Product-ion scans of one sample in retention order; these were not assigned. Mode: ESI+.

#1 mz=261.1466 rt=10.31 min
189.0837 (62), 177.0656 (30), 176.0674 (62), 175.0672 (100), 163.0992 (41), 147.0659 (40), 119.0863 (29), 93.0707 (29), 90.9740 (32)

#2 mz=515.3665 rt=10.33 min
513.4322 (64), 513.3755 (100), 512.5173 (72), 470.3068 (53), 469.3177 (64), 467.1651 (56), 421.2046 (61), 399.9293 (75), 369.9725 (64), 344.9437 (44), 331.9484 (67), 283.2690 (72), 256.2614 (47), 220.9956 (61), 212.9905 (64), 193.1152 (61)

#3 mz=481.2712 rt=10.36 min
479.3255 (100), 479.2531 (6), 478.9365 (2), 478.5374 (3), 465.3850 (4), 388.3942 (3), 359.2147 (2), 343.0211 (2), 311.1400 (14), 294.0029 (2), 283.1706 (4), 273.1060 (4), 243.2021 (3), 161.0459 (3), 125.0333 (2), 124.9356 (11)

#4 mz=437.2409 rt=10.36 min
437.2349 (100), 435.2131 (2), 430.7770 (2), 396.9734 (2), 355.3417 (2), 319.1854 (3), 301.0093 (2), 300.9745 (2), 233.0243 (2), 227.1180 (2), 116.9962 (2), 100.9863 (4), 98.9838 (69)

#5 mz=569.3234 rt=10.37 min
567.5869 (24), 567.4604 (37), 567.2961 (35), 566.2420 (39), 563.3134 (30), 559.3724 (44), 545.0248 (27), 531.1525 (27), 527.4208 (24), 434.9555 (30), 371.2203 (35), 336.2556 (32), 312.3143 (30), 296.9492 (24), 288.2635 (39), 283.2851 (31), 252.8480 (32), 242.8445 (27), 226.9453 (100), 190.0161 (30), 157.1238 (27), 101.0702 (31)

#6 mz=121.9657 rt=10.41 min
121.9669 (100), 83.0598 (9)

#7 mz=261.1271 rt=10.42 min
216.1472 (15), 189.0714 (19), 176.0665 (18), 175.0637 (100), 147.0675 (21), 90.9784 (29)

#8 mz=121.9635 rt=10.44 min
121.9665 (100), 83.0592 (9), 81.0646 (10)

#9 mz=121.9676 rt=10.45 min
122.0965 (34), 122.0755 (31), 121.9648 (100), 121.0777 (11)

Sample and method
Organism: Homo sapiens
Instrument: maXis impact HD
Study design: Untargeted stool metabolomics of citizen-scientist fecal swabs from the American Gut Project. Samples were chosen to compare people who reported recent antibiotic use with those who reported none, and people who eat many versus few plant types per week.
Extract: 90% ethanol-water
Material: stool (fecal swab)
Method: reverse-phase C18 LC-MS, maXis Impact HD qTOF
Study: American Gut Phase 1 - Metabolomics
